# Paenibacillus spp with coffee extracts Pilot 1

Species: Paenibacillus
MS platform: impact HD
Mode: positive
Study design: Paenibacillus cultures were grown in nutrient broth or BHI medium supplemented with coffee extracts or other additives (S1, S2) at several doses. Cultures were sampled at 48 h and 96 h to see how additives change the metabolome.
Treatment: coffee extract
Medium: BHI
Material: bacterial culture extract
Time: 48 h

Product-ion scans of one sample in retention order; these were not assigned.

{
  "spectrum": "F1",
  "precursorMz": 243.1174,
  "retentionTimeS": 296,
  "ions": [[241.1512, 13], [199.0995, 11], [198.0954, 6], [172.0845, 9], [154.0470, 24], [153.0390, 4], [152.9804, 13], [150.0867, 5], [139.9746, 5], [134.9660, 18], [121.0545, 6], [120.0489, 23], [116.9542, 45], [110.0397, 4], [103.0210, 8], [98.9410, 100], [84.0416, 4], [70.0263, 9]]
}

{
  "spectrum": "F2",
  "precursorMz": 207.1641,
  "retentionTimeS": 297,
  "ions": [[207.1630, 61], [192.1394, 17], [189.0907, 4], [167.0901, 4], [166.1159, 10], [165.1120, 100], [164.1057, 35], [150.0887, 13], [149.0789, 35], [148.0841, 5], [146.0309, 3], [135.0606, 6], [132.0515, 4], [125.0767, 13], [123.0592, 11], [122.0531, 52], [121.0448, 58], [118.0344, 5], [110.0385, 4], [95.0242, 3], [83.0248, 4]]
}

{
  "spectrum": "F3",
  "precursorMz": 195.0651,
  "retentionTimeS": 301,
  "ions": [[195.0641, 26], [154.0473, 4], [139.0408, 5], [138.0370, 100], [123.0117, 16], [110.0381, 28], [109.0062, 7], [98.0252, 3], [83.0233, 7]]
}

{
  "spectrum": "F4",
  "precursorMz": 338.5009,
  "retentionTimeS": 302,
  "ions": [[313.1721, 7], [296.1479, 7], [267.1520, 5], [266.1478, 10], [249.1166, 5], [245.1526, 6], [244.1475, 44], [229.1372, 5], [226.1389, 10], [226.1036, 6], [217.1128, 17], [205.0799, 5], [203.0897, 7], [184.0856, 8], [183.1271, 5], [182.0870, 7], [168.0880, 8], [166.0360, 5], [156.0518, 5], [155.0615, 7], [147.0849, 31], [139.0926, 7], [130.0570, 17], [129.0726, 33], [123.0244, 6], [122.0637, 6], [120.0493, 16], [111.0439, 7], [110.0384, 100], [104.9589, 7], [101.0727, 6], [96.0464, 6], [93.0105, 6], [86.0589, 6], [84.0434, 22], [70.0257, 23]]
}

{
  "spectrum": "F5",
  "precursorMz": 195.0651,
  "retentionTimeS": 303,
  "ions": [[195.0641, 26], [154.0466, 4], [139.0405, 4], [138.0372, 100], [123.0122, 19], [110.0387, 23], [109.0064, 5], [98.0254, 4], [83.0233, 7], [69.0048, 3]]
}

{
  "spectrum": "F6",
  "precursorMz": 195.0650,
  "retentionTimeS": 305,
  "ions": [[195.0650, 29], [154.0459, 4], [139.0402, 5], [138.0372, 100], [123.0111, 13], [110.0386, 25], [109.0068, 3], [98.0255, 3], [83.0235, 8]]
}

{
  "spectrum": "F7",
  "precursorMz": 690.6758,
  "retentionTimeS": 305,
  "ions": [[683.3559, 10], [682.8574, 12], [682.3547, 11], [674.3480, 8], [673.8503, 8], [673.3430, 15], [632.8156, 14], [624.3134, 8], [623.8143, 10], [533.7652, 14], [526.2661, 8], [485.2336, 11], [429.2081, 23], [428.2074, 100], [410.1953, 9], [397.1557, 14], [395.2198, 16], [380.1624, 15], [367.2224, 7], [363.1703, 10], [332.1451, 7], [331.1495, 49], [324.1627, 9], [323.1585, 25], [314.1221, 8], [296.1449, 12], [278.1333, 24], [269.0894, 19], [234.0887, 8], [229.1346, 10], [226.1005, 30], [217.0606, 8], [212.1196, 15], [195.0898, 19], [120.0498, 21], [104.0218, 8]]
}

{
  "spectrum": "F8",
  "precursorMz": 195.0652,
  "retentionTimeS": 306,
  "ions": [[195.0646, 28], [139.0401, 5], [138.0370, 100], [123.0120, 13], [110.0384, 31], [109.0079, 5], [98.0250, 6], [83.0237, 7], [69.0049, 3]]
}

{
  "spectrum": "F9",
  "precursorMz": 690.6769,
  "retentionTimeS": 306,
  "ions": [[682.8555, 15], [682.3503, 16], [673.8503, 13], [673.3417, 20], [632.8134, 10], [623.8134, 10], [573.3101, 9], [534.2599, 11], [526.2637, 11], [485.7342, 9], [485.2373, 14], [429.2094, 24], [428.2081, 100], [410.1944, 7], [397.1595, 16], [395.2199, 13], [380.1654, 13], [377.2132, 9], [363.1671, 10], [332.1516, 9], [331.1483, 36], [324.1597, 8], [323.1576, 24], [314.1233, 13], [296.1480, 14], [278.1332, 13], [269.0895, 19], [229.1353, 10], [226.0969, 17], [217.0623, 11], [216.0785, 8], [212.1182, 8], [195.0889, 9], [120.0497, 27], [104.0189, 8], [70.0262, 11]]
}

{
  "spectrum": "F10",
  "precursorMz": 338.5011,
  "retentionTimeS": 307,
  "ions": [[298.1337, 7], [296.1526, 6], [292.9707, 10], [274.9572, 8], [274.1380, 7], [266.1447, 18], [249.1631, 5], [249.1167, 14], [248.1311, 7], [245.1490, 7], [244.1459, 46], [240.1129, 7], [235.1100, 7], [231.0984, 11], [226.1305, 27], [225.1214, 44], [217.1132, 7], [203.0943, 8], [182.0624, 5], [175.0806, 7], [156.0500, 9], [155.0646, 14], [147.0866, 25], [139.0936, 8], [136.0460, 6], [130.0565, 13], [129.0713, 48], [122.0657, 9], [120.0494, 19], [119.0542, 7], [116.0394, 11], [110.0387, 100], [104.9589, 9], [85.0468, 6], [84.0432, 38], [70.0257, 26]]
}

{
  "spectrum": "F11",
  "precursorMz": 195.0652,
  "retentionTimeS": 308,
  "ions": [[195.0650, 24], [154.0472, 5], [139.0410, 5], [138.0372, 100], [123.0115, 16], [110.0381, 26], [109.0058, 5], [98.0260, 3], [83.0226, 6], [70.0248, 3]]
}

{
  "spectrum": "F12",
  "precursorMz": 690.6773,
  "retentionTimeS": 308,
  "ions": [[683.3518, 9], [682.8513, 10], [682.3483, 12], [674.3433, 7], [673.8455, 9], [673.3470, 19], [645.3438, 8], [633.3177, 10], [623.8085, 8], [575.2796, 7], [573.3134, 9], [526.2690, 14], [485.7345, 10], [485.2341, 17], [429.2078, 28], [428.2072, 100], [397.1561, 17], [395.2207, 15], [380.6627, 7], [380.1609, 15], [367.2255, 10], [363.1626, 11], [331.1486, 37], [323.1587, 25], [314.1208, 10], [296.1481, 11], [278.1332, 14], [269.0891, 17], [234.0876, 9], [229.1360, 14], [226.0990, 21], [217.0624, 8], [212.1184, 12], [198.1001, 7], [195.0898, 14], [120.0497, 19]]
}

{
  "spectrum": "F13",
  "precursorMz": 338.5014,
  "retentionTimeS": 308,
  "ions": [[292.9709, 8], [268.1462, 5], [266.1480, 6], [250.1087, 6], [249.1148, 6], [248.1316, 8], [245.1080, 7], [244.1469, 28], [231.1045, 8], [229.1315, 6], [226.1317, 7], [225.1227, 31], [223.1664, 5], [219.1624, 5], [217.1154, 9], [209.1059, 5], [203.0966, 7], [168.0877, 7], [167.0894, 7], [155.0654, 11], [147.0842, 20], [139.0961, 8], [139.0587, 5], [138.0375, 6], [130.0559, 12], [130.0330, 5], [129.0721, 13], [120.0496, 17], [116.0376, 6], [111.0443, 6], [110.0384, 100], [109.0686, 5], [104.9592, 12], [86.0593, 8], [84.0435, 13], [70.0255, 33]]
}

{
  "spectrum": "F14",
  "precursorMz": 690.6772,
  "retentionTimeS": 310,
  "ions": [[683.3497, 7], [682.8497, 10], [682.3459, 13], [674.3476, 7], [673.8436, 10], [673.3440, 14], [668.3513, 7], [632.8141, 9], [623.8083, 7], [534.2640, 7], [533.7680, 9], [526.2654, 9], [485.7356, 7], [485.2373, 16], [429.2078, 18], [428.2063, 100], [397.1554, 17], [395.2225, 8], [380.1615, 15], [332.1540, 7], [331.1482, 40], [323.1585, 25], [314.1203, 10], [296.1475, 8], [278.1353, 17], [269.0886, 18], [245.1161, 7], [229.1341, 11], [226.0989, 21], [217.0604, 9], [216.0774, 9], [212.1177, 15], [195.0905, 11], [120.0490, 15], [115.0549, 8], [104.0194, 8]]
}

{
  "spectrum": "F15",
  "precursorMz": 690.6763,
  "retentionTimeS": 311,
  "ions": [[682.8524, 7], [682.3516, 15], [674.3464, 9], [673.8441, 9], [673.3395, 21], [632.8165, 9], [624.3093, 8], [623.8117, 12], [573.3143, 8], [526.2665, 9], [485.7369, 10], [485.2325, 16], [429.2116, 25], [428.2066, 100], [410.1943, 11], [397.1610, 16], [395.2201, 23], [380.1578, 14], [377.2072, 7], [363.1670, 10], [331.1500, 48], [327.2728, 8], [323.1586, 27], [314.1233, 9], [296.1464, 13], [278.1391, 9], [269.0897, 20], [234.0887, 12], [229.1342, 10], [226.0980, 15], [216.0758, 10], [212.1178, 13], [195.0904, 17], [120.0488, 28], [115.0559, 7], [70.0257, 13]]
}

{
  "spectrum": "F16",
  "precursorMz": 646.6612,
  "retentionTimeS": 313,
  "ions": [[644.0089, 14], [629.3059, 12], [628.2954, 17], [617.8275, 9], [617.3287, 26], [616.8310, 17], [608.3240, 19], [607.8215, 11], [573.3116, 8], [568.2875, 10], [567.7917, 8], [558.2889, 14], [526.2695, 11], [429.2116, 10], [428.2073, 100], [420.2229, 10], [419.7121, 12], [411.1879, 8], [377.2089, 12], [363.1676, 27], [332.1555, 12], [331.1494, 42], [324.1624, 9], [323.1585, 30], [315.1411, 8], [314.1594, 18], [314.1218, 10], [244.1142, 10], [229.1363, 12], [226.0950, 21], [217.0561, 9], [212.1163, 13], [195.0897, 14], [129.0731, 10], [110.0383, 13], [101.0363, 9]]
}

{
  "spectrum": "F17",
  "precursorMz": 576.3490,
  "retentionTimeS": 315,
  "ions": [[576.3508, 6], [574.3369, 4], [573.8394, 4], [573.3367, 9], [461.2821, 8], [327.1979, 3], [326.1945, 22], [314.1602, 4], [301.1251, 6], [252.1356, 9], [251.1331, 71], [234.1078, 3], [229.1364, 14], [224.1387, 12], [223.1357, 100], [217.1031, 7], [212.1257, 9], [211.1236, 66], [206.1077, 6], [184.1281, 6], [183.1254, 60], [178.1092, 26], [166.0368, 4], [138.0377, 7], [129.0719, 4], [120.0489, 5], [116.0387, 19], [110.0381, 45], [70.0263, 7]]
}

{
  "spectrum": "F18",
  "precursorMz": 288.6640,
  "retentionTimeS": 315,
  "ions": [[252.1365, 3], [251.1317, 27], [234.1066, 3], [233.1211, 4], [223.1359, 48], [206.1105, 5], [183.1247, 3], [178.1099, 42], [138.0365, 5], [116.0391, 34], [111.0412, 10], [110.0384, 100], [107.0274, 3], [95.0241, 4], [93.0101, 4], [86.0593, 9], [70.0259, 12]]
}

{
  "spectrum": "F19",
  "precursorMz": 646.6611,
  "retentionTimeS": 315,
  "ions": [[628.2941, 15], [617.3327, 23], [616.8234, 23], [608.3298, 12], [607.8260, 17], [573.3067, 10], [567.7960, 11], [558.2828, 19], [526.2725, 13], [500.2271, 9], [468.2384, 14], [429.2079, 21], [428.2074, 100], [420.2187, 14], [419.7116, 30], [395.2178, 18], [363.1679, 21], [331.1478, 44], [323.1575, 28], [315.1378, 14], [314.1562, 10], [314.1228, 9], [296.1444, 19], [278.1325, 20], [266.1091, 24], [244.1090, 11], [234.0916, 10], [229.1360, 13], [226.0979, 27], [212.1229, 16], [195.0911, 9], [195.0637, 12], [120.0495, 16], [110.0378, 15], [106.0186, 10], [70.0258, 10]]
}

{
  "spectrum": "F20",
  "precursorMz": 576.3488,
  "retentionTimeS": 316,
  "ions": [[576.3513, 5], [573.8463, 5], [573.3438, 4], [461.2800, 7], [439.2839, 3], [385.1653, 3], [327.1968, 7], [326.1954, 21], [301.1265, 10], [252.1346, 6], [251.1331, 59], [235.0992, 5], [234.1020, 4], [229.1352, 15], [224.1387, 10], [223.1354, 100], [217.0968, 7], [212.1241, 6], [211.1229, 59], [206.1062, 7], [197.1035, 3], [184.1283, 8], [183.1253, 65], [181.0718, 4], [179.1135, 4], [178.1095, 32], [171.0526, 3], [138.0362, 7], [136.0449, 4], [129.0704, 5], [116.0381, 16], [111.0409, 4], [110.0385, 51], [86.0606, 4], [70.0254, 11]]
}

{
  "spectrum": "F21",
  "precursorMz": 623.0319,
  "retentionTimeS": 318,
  "ions": [[623.0306, 81], [559.0206, 4], [558.0149, 33], [541.0045, 9], [540.0023, 100], [478.9861, 3], [477.9845, 37], [475.9887, 25], [457.9796, 7], [455.9808, 21], [416.9553, 3], [415.9650, 15], [413.9700, 16], [411.9741, 4], [395.9543, 4], [393.9627, 26], [391.9665, 5], [373.9541, 6], [353.9443, 5], [352.9322, 4], [351.9485, 8], [333.9372, 5], [331.9422, 13], [329.9472, 6], [311.9336, 4], [309.9391, 3], [292.9093, 3], [291.9253, 5], [290.9126, 5], [289.9293, 9], [287.9331, 5], [274.9176, 4], [269.9217, 5], [245.9202, 4], [125.9612, 4]]
}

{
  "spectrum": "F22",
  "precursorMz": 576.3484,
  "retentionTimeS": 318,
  "ions": [[576.3474, 6], [573.3466, 6], [462.2871, 4], [461.2789, 7], [327.1961, 10], [326.1949, 30], [314.1570, 6], [301.1271, 8], [297.2238, 4], [266.1068, 3], [252.1354, 13], [251.1329, 58], [234.1047, 5], [229.1361, 11], [224.1380, 14], [223.1353, 100], [212.1254, 12], [211.1243, 65], [206.1069, 6], [195.0647, 5], [184.1275, 8], [183.1258, 71], [179.1137, 3], [178.1100, 26], [171.0507, 4], [138.0369, 10], [129.0711, 3], [116.0381, 21], [111.0398, 4], [110.0386, 34], [86.0615, 3], [84.0452, 4], [70.0244, 6]]
}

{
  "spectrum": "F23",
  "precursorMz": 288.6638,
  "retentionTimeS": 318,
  "ions": [[251.1315, 18], [224.1370, 8], [223.1355, 46], [206.1070, 5], [179.1132, 5], [178.1107, 35], [138.0381, 4], [116.0391, 31], [111.0406, 4], [110.0384, 100], [95.0271, 3], [86.0593, 5], [83.0225, 4], [70.0246, 12]]
}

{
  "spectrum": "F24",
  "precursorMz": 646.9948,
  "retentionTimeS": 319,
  "ions": [[628.2948, 12], [617.8304, 12], [617.3317, 22], [616.8284, 26], [608.3240, 14], [573.3077, 11], [567.8015, 12], [567.2921, 15], [558.7866, 13], [558.2869, 41], [526.2634, 11], [429.2102, 17], [428.2083, 100], [420.2101, 15], [419.7106, 25], [395.2215, 19], [363.6686, 10], [363.1654, 26], [332.1530, 10], [331.1500, 43], [323.1617, 19], [315.1392, 10], [314.1562, 15], [278.1359, 16], [266.1103, 26], [244.1114, 17], [235.0988, 10], [226.0979, 28], [217.0980, 10], [212.1147, 12], [198.1011, 10], [195.0900, 12], [129.0706, 10], [120.0491, 29], [110.0384, 15], [70.0248, 15]]
}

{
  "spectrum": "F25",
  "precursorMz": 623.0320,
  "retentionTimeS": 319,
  "ions": [[623.0317, 81], [559.0172, 4], [558.0156, 34], [541.0062, 10], [540.0030, 100], [478.9825, 5], [477.9841, 44], [475.9896, 26], [457.9789, 7], [455.9829, 19], [415.9655, 13], [413.9680, 18], [395.9578, 5], [393.9626, 25], [373.9572, 5], [353.9469, 6], [352.9337, 4], [351.9492, 11], [333.9379, 4], [331.9425, 15], [329.9476, 5], [311.9370, 4], [292.9083, 4], [291.9244, 5], [290.9139, 4], [289.9283, 10], [287.9330, 6], [274.9172, 3], [269.9202, 6], [247.9162, 4], [125.9610, 4]]
}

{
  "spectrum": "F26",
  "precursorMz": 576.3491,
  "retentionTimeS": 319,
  "ions": [[576.3509, 6], [573.8396, 4], [461.2834, 7], [433.2900, 4], [363.1692, 4], [327.1949, 5], [326.1959, 23], [301.1260, 5], [252.1372, 11], [251.1330, 59], [234.1051, 5], [229.1367, 13], [224.1398, 9], [223.1357, 100], [217.1013, 3], [212.1279, 13], [211.1234, 66], [206.1065, 9], [195.0652, 3], [184.1301, 12], [183.1257, 68], [179.1149, 6], [178.1091, 24], [166.0354, 3], [138.0372, 7], [116.0382, 15], [111.0429, 3], [110.0384, 35], [70.0265, 6]]
}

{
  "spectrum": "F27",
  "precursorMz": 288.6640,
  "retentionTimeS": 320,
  "ions": [[252.1347, 5], [251.1328, 24], [224.1406, 9], [223.1362, 67], [206.1084, 6], [181.0828, 3], [179.1147, 7], [178.1091, 59], [166.0351, 5], [138.0378, 5], [116.0382, 44], [111.0420, 7], [110.0386, 100], [95.0257, 7], [93.0087, 3], [86.0597, 10], [70.0252, 14]]
}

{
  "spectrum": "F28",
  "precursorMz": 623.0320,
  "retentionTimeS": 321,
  "ions": [[623.0312, 80], [558.0151, 33], [541.0056, 11], [540.0032, 100], [478.9837, 4], [477.9838, 39], [475.9880, 24], [457.9773, 8], [455.9810, 21], [415.9652, 15], [413.9695, 17], [395.9563, 5], [393.9619, 23], [391.9649, 4], [373.9537, 5], [353.9446, 5], [352.9355, 4], [351.9482, 8], [349.9535, 3], [333.9377, 4], [331.9413, 13], [329.9444, 4], [311.9350, 4], [291.9231, 5], [290.9105, 5], [289.9293, 8], [287.9321, 6], [269.9204, 6], [245.9186, 4], [125.9605, 6]]
}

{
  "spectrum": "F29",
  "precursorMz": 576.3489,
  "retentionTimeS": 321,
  "ions": [[576.3406, 8], [574.3261, 5], [462.2803, 4], [461.2823, 6], [363.1653, 6], [327.1967, 6], [326.1943, 22], [325.2166, 4], [324.2120, 3], [314.1585, 4], [266.1104, 3], [252.1347, 16], [251.1323, 66], [244.1044, 3], [234.1040, 5], [230.1373, 3], [229.1350, 16], [224.1381, 16], [223.1348, 100], [217.0983, 5], [212.1237, 7], [211.1229, 91], [206.1067, 6], [184.1289, 12], [183.1249, 88], [179.1139, 4], [178.1097, 39], [138.0358, 5], [116.0380, 24], [110.0382, 60], [86.0599, 4], [70.0247, 4]]
}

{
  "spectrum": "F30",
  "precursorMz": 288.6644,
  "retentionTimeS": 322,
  "ions": [[251.1329, 26], [224.1389, 5], [223.1357, 61], [183.1257, 3], [179.1135, 4], [178.1095, 40], [116.0381, 27], [111.0407, 8], [110.0385, 100], [86.0587, 12], [83.0224, 4], [70.0253, 17]]
}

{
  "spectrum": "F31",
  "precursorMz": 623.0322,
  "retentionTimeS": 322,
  "ions": [[623.0301, 72], [558.0133, 36], [541.0066, 8], [540.0029, 100], [478.9808, 4], [477.9836, 40], [475.9877, 25], [457.9775, 7], [455.9810, 22], [415.9656, 15], [413.9696, 15], [393.9616, 23], [373.9540, 5], [371.9586, 3], [353.9443, 5], [352.9328, 4], [351.9502, 11], [349.9539, 3], [333.9385, 6], [331.9417, 13], [329.9466, 4], [311.9350, 5], [309.9391, 4], [291.9240, 4], [290.9137, 6], [289.9287, 10], [287.9338, 5], [274.9168, 4], [269.9207, 6], [248.9628, 3], [247.9143, 4], [125.9620, 4]]
}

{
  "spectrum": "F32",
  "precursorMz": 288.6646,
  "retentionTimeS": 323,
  "ions": [[252.1349, 5], [251.1313, 19], [224.1392, 7], [223.1353, 44], [206.1054, 3], [178.1099, 33], [155.0655, 5], [138.0378, 4], [116.0390, 28], [111.0403, 4], [110.0382, 100], [95.0258, 4], [86.0602, 4], [70.0257, 13]]
}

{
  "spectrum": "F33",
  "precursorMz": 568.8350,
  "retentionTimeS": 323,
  "ions": [[567.3098, 6], [469.2525, 5], [468.2387, 36], [340.1925, 9], [339.1896, 22], [329.1744, 6], [243.1241, 8], [242.1354, 5], [231.0779, 15], [230.0937, 100], [226.0991, 20], [226.0551, 4], [213.0645, 9], [200.1520, 5], [198.1003, 7], [195.0691, 7], [136.0457, 6], [129.0725, 8], [86.0599, 9], [70.0253, 11]]
}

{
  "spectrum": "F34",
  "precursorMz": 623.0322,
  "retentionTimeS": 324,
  "ions": [[623.0316, 81], [558.0135, 37], [541.0065, 11], [540.0032, 100], [478.9777, 5], [477.9844, 42], [475.9877, 24], [457.9765, 6], [455.9804, 20], [415.9667, 15], [413.9677, 14], [395.9570, 4], [393.9626, 26], [391.9668, 4], [373.9548, 5], [353.9435, 6], [352.9326, 3], [351.9495, 10], [349.9538, 4], [333.9385, 5], [331.9428, 15], [329.9475, 5], [311.9346, 4], [309.9384, 4], [291.9242, 4], [290.9136, 7], [289.9291, 9], [287.9325, 4], [269.9224, 5], [125.9609, 4]]
}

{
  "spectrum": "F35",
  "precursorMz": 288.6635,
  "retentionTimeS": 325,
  "ions": [[252.1366, 6], [251.1326, 20], [224.1385, 9], [223.1357, 56], [206.1055, 7], [179.1117, 6], [178.1099, 44], [155.0653, 3], [138.0378, 5], [116.0392, 32], [111.0408, 4], [110.0384, 100], [95.0253, 4], [93.0085, 4], [86.0603, 7], [83.0228, 3], [70.0253, 15]]
}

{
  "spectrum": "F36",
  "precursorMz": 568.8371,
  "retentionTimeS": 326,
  "ions": [[566.2849, 5], [469.2462, 6], [468.2409, 22], [404.7385, 5], [339.1947, 11], [245.0959, 5], [244.1134, 6], [243.1166, 11], [231.0774, 23], [230.0949, 100], [229.1365, 8], [227.1121, 6], [226.0968, 17], [213.0669, 12], [199.1025, 6], [183.1287, 6], [136.0487, 7], [129.0707, 5], [86.0587, 10], [84.0413, 7], [70.0251, 9]]
}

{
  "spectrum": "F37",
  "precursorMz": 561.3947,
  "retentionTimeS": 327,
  "ions": [[561.3960, 100], [393.2027, 2], [361.1736, 1], [263.1210, 3], [229.1363, 4], [217.1131, 2], [205.0780, 1], [136.0437, 2], [129.0721, 2], [128.9231, 1], [116.0389, 1], [104.9587, 2]]
}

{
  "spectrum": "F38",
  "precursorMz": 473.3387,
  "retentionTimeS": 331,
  "ions": [[473.3394, 100], [363.1641, 5], [307.0958, 5], [254.1379, 3], [251.0306, 10], [229.1321, 3], [211.1203, 3], [195.0629, 3], [186.9733, 3], [155.0569, 4], [110.0389, 3], [86.0609, 4], [70.0259, 3]]
}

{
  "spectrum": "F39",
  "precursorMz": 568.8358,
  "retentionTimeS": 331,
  "ions": [[567.3095, 8], [566.3371, 7], [468.2411, 19], [339.1948, 16], [244.1126, 5], [243.1139, 8], [231.0812, 26], [230.0953, 100], [227.1017, 7], [226.1006, 15], [213.0673, 13], [198.1015, 7], [195.0664, 8], [183.1294, 5], [133.0296, 5], [104.9590, 5], [70.0237, 16]]
}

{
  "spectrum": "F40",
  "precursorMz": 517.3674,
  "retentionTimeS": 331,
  "ions": [[517.3667, 100], [446.3868, 7], [210.2008, 7], [176.0412, 6], [171.0522, 6], [120.0484, 8], [70.0240, 7]]
}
